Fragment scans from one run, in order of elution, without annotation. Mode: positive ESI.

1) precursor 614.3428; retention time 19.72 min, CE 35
357.2413 0.148; 362.3961 0.137; 443.2407 0.209; 443.9700 0.128; 567.8845 1.000; 596.2364 0.196

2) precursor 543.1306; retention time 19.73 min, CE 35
363.0514 0.048; 372.0985 0.024; 381.1205 1.000; 397.1737 0.136; 410.1511 0.021; 524.7980 0.023

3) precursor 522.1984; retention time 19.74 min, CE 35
165.0822 0.136; 182.0727 1.000; 314.2927 0.033; 324.9925 0.114; 342.3942 0.082; 343.0772 0.081

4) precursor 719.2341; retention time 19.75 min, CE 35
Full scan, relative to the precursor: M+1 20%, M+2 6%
379.2800 0.095; 380.1971 0.620; 397.1622 0.277; 542.0253 0.488; 558.4149 0.160; 630.3928 0.668; 676.0967 0.688; 707.7552 1.000

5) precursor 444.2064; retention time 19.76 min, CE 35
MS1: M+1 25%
181.9163 0.086; 205.7773 0.287; 210.0398 0.111; 251.1963 0.096; 263.1199 0.130; 279.9147 0.133; 282.1570 0.177; 295.2909 0.085; 296.9744 0.196; 305.3161 0.136; 306.9862 0.083; 311.9436 0.155; 317.0342 0.071; 322.3118 0.206; 323.2439 0.080; 323.9542 0.118; 333.1024 0.143; 333.9178 0.092; 339.9600 0.253; 361.9551 0.439; 362.6904 0.379; 363.6737 0.380; 397.2392 0.359; 398.0821 1.000; 408.1810 0.252; 425.6573 0.234; 426.3501 0.435; 427.3200 0.577

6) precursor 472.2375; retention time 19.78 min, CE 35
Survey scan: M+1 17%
133.9921 0.660; 162.9715 0.378; 174.2014 0.487; 258.9420 0.302; 265.9809 1.000; 289.1322 0.260; 293.1727 0.510; 295.1576 0.478; 311.7862 0.671; 323.8505 0.085; 325.0997 0.895; 327.9775 0.080; 342.2114 0.105; 344.8478 0.190; 369.0629 0.375; 399.1853 0.586; 427.0982 0.240; 428.3992 0.652; 429.3545 0.384; 455.1266 0.371

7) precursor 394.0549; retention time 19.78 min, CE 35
318.1719 0.029; 348.1333 0.021; 364.0934 1.000

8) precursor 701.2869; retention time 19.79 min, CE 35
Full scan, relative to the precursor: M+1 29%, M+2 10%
360.8029 0.300; 435.0674 0.191; 478.9446 0.125; 496.0450 0.138; 530.5736 1.000; 569.2822 0.102; 597.0822 0.069; 608.9487 0.067; 627.1870 0.089; 683.2931 0.094

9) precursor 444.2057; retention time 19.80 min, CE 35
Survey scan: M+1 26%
155.1814 0.108; 165.9503 0.068; 234.1512 0.131; 251.2752 0.078; 272.3059 0.046; 276.8250 0.122; 278.9935 0.106; 282.1811 0.087; 292.7754 0.096; 302.1275 0.046; 316.2080 0.043; 338.0796 0.048; 342.1416 0.143; 354.2069 0.071; 360.7759 0.041; 378.2432 0.136; 378.9698 0.076; 381.2622 0.093; 386.0940 0.091; 397.0052 0.235; 398.1789 1.000; 399.4123 0.131; 402.3263 0.119; 415.4005 0.096; 419.8225 0.104; 425.2183 0.193; 426.2158 0.358; 427.4944 0.059

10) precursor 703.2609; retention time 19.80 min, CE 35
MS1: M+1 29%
219.0650 0.092; 317.0218 0.094; 365.0840 0.917; 394.9584 0.223; 414.2232 0.068; 451.2055 0.087; 496.8822 0.988; 497.5191 0.037; 525.9310 0.087; 543.2796 1.000; 558.9151 0.518; 576.0947 0.238

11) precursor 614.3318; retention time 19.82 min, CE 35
352.0784 0.804; 443.2699 1.000; 460.6854 0.432; 478.2462 0.669; 484.5659 0.893; 517.1302 0.265; 553.2038 0.415; 568.0269 0.304; 578.1230 0.385; 595.1495 0.115; 596.3520 0.194

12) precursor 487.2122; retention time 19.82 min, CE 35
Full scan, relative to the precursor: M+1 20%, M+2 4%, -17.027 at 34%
146.1130 0.074; 147.0262 0.615; 148.0761 1.000; 226.8474 0.070; 248.2565 0.088; 248.9446 0.103; 288.3271 0.048; 294.1033 0.090; 303.0905 0.059; 308.9749 0.058; 317.2243 0.064; 340.1832 0.056; 358.8575 0.134; 372.2133 0.061; 398.2504 0.045; 399.9219 0.029; 402.8977 0.044; 406.9850 0.056; 422.8977 0.087; 424.6578 0.051; 442.4159 0.323; 470.2057 0.348; 471.2393 0.064

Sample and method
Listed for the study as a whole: Petroselinum crispum, blank sample
MS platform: LTQ-FT (Thermo Fisher Scientific)
This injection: cultivar: Paramount; treatment: cultivation shelf grown; organism: Petroselinum crispum
Study: LC-MS analysis of parsley
Repository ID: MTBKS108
